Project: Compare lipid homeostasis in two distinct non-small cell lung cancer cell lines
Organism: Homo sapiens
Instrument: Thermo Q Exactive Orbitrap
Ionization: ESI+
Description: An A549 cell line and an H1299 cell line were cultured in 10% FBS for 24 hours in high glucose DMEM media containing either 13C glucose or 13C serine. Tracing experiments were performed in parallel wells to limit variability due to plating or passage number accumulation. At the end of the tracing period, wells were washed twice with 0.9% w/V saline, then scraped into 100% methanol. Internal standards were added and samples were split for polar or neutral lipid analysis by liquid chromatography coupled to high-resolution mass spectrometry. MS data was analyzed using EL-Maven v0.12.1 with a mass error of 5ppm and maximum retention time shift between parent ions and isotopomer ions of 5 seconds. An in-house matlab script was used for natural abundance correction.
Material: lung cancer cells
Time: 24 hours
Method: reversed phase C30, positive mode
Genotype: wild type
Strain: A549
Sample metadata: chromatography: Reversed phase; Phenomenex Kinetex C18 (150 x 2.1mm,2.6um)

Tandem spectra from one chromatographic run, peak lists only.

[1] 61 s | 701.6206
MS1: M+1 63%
• 60.929 54
• 103.014 75
• 115.030 68
• 125.919 75
• 133.964 71
• 215.252 74
• 301.712 85
• 430.957 83
• 484.214 100
• 649.564 80

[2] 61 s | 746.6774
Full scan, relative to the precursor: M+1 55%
• 91.992 100
• 111.989 49
• 124.128 41
• 140.033 44
• 214.793 54
• 216.841 45
• 591.113 55
• 716.272 56

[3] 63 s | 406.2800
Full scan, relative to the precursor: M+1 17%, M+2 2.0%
• 60.909 24
• 83.057 25
• 89.008 26
• 125.930 23
• 129.018 100
• 182.081 27
• 185.080 66
• 216.902 30

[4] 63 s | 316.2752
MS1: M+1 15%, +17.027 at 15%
• 63.692 5
• 84.283 6
• 95.147 5
• 119.413 5
• 120.750 6
• 148.111 6
• 245.201 62
• 290.472 7
• 316.274 100

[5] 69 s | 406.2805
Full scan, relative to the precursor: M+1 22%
• 58.901 49
• 65.891 55
• 106.849 51
• 129.018 100
• 185.081 92
• 214.848 59
• 288.302 79
• 382.961 63

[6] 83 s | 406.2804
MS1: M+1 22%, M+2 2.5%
• 85.015 75
• 129.019 88
• 185.081 100
• 221.257 71

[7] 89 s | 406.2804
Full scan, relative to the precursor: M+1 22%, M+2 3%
• 91.103 54
• 129.019 100
• 144.091 66
• 185.080 89

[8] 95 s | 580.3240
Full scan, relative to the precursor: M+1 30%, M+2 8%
• 57.034 26
• 69.070 40
• 81.070 43
• 93.054 31
• 99.081 81
• 117.091 38
• 132.044 43
• 193.143 100
• 201.824 26
• 401.170 32

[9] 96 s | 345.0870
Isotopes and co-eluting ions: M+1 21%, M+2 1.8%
• 65.970 1
• 67.040 1
• 89.060 3
• 90.063 1
• 133.085 1
• 273.000 1
• 345.086 100

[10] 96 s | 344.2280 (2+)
• 89.060 100
• 133.086 58
• 159.149 7
• 177.112 10
• 253.115 4
• 327.201 16

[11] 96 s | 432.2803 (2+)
• 50.649 4
• 59.263 4
• 60.081 18
• 61.114 4
• 76.521 4
• 77.493 6
• 89.060 100
• 93.698 5
• 105.827 4
• 110.688 5
• 125.098 5
• 133.086 53
• 150.785 5
• 151.097 5
• 177.112 12
• 219.617 6
• 220.711 7
• 384.062 6

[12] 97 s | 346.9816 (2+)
• 61.009 5
• 71.461 4
• 110.467 4
• 142.938 100
• 164.920 75
• 184.985 79
• 262.887 16
• 298.585 4
• 304.934 8

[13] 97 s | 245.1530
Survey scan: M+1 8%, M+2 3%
• 60.081 100
• 142.939 8
• 184.986 7

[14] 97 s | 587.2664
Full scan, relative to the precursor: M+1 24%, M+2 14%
• 60.081 67
• 66.079 45
• 111.003 51
• 149.928 55
• 231.137 100
• 248.121 51
• 271.176 62
• 295.047 65
• 505.278 70

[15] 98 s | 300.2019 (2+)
• 72.081 11
• 89.060 100
• 115.123 30
• 133.086 53
• 144.348 4
• 177.112 11
• 210.186 4
• 283.175 24

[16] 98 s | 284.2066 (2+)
• 56.734 7
• 59.049 64
• 73.028 9
• 81.018 8
• 89.060 91
• 90.063 9
• 100.180 7
• 103.075 100
• 120.355 7
• 124.006 9
• 133.086 46
• 134.089 8
• 142.939 8
• 147.102 22
• 167.905 8
• 239.149 34
• 243.086 8
• 272.635 10

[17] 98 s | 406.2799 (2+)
• 70.469 40
• 85.216 42
• 91.998 92
• 94.305 43
• 96.203 41
• 97.561 41
• 129.018 43
• 142.939 66
• 155.530 42
• 185.080 100
• 272.326 51
• 336.741 54

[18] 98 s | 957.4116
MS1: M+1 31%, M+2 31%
• 91.999 20
• 231.137 100
• 263.968 12
• 273.023 14
• 277.890 15
• 329.765 15
• 715.100 16
• 718.882 16

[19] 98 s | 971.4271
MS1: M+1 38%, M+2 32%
• 91.123 10
• 143.827 10
• 186.079 10
• 231.137 100

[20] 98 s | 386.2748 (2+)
• 59.049 39
• 60.081 7
• 66.765 7
• 87.044 17
• 89.060 100
• 91.997 8
• 103.075 28
• 103.648 8
• 133.086 41
• 147.101 16
• 183.818 7
• 195.444 8
• 198.369 7
• 201.278 8
• 215.156 8
• 217.909 8
• 247.316 7
• 300.797 7

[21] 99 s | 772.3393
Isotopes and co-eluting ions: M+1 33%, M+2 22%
• 143.848 19
• 231.137 100
• 491.467 20
• 583.748 24

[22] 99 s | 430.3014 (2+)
• 59.049 14
• 60.081 100
• 74.096 6
• 87.044 6
• 89.059 39
• 103.075 12
• 133.086 22
• 147.101 6

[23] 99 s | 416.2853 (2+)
• 59.049 9
• 60.081 41
• 60.383 9
• 77.333 10
• 80.948 14
• 87.044 30
• 89.060 100
• 103.562 10
• 117.181 10
• 133.086 46
• 133.695 11
• 177.112 16
• 178.906 10
• 184.986 16
• 186.079 24
• 188.304 10
• 325.867 10

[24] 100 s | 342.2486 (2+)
• 55.749 10
• 59.049 47
• 61.719 10
• 63.551 10
• 63.926 8
• 64.426 11
• 87.044 37
• 89.059 100
• 91.143 11
• 97.836 10
• 102.002 9
• 103.075 42
• 113.943 10
• 115.766 10
• 131.071 10
• 133.086 46
• 147.101 31
• 224.147 12

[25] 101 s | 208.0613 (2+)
• 51.314 8
• 51.942 7
• 59.396 8
• 60.202 7
• 61.579 11
• 66.985 7
• 77.681 9
• 81.807 10
• 89.562 8
• 98.060 28
• 120.956 58
• 144.065 100
• 163.003 10
• 181.110 9
• 189.160 10

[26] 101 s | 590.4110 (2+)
• 87.044 20
• 89.059 100
• 91.991 20
• 103.075 31
• 123.618 16
• 133.086 65
• 147.101 26
• 177.113 20
• 191.128 22
• 200.061 16
• 272.606 18
• 273.121 19
• 296.446 17
• 357.505 17
• 405.936 18
• 431.788 19
• 563.383 17
• 1090.652 17

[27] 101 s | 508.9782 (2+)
• 60.291 8
• 62.494 9
• 89.060 32
• 97.145 7
• 121.116 8
• 133.086 13
• 142.938 64
• 164.920 100
• 184.985 75
• 220.929 9
• 262.887 26
• 284.869 13
• 304.934 55
• 326.916 15
• 346.981 19
• 398.888 9

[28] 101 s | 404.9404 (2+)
• 54.720 8
• 80.921 10
• 80.947 15
• 89.016 8
• 95.105 8
• 122.836 7
• 129.901 8
• 142.938 85
• 164.920 100
• 175.173 8
• 184.986 95
• 226.388 10
• 262.887 11
• 284.868 11
• 304.933 33

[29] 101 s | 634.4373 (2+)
• 89.060 100
• 91.624 14
• 103.075 23
• 121.015 17
• 133.086 64
• 214.656 18
• 326.773 17
• 482.919 19
• 567.925 18
• 781.871 19
• 1087.031 21

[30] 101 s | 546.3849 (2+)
• 87.044 25
• 89.060 100
• 91.054 12
• 101.060 16
• 102.466 13
• 103.075 37
• 107.049 16
• 129.450 13
• 133.065 26
• 133.086 64
• 147.102 31
• 177.111 14
• 214.701 13
• 256.357 13
• 481.815 15
• 1036.343 16
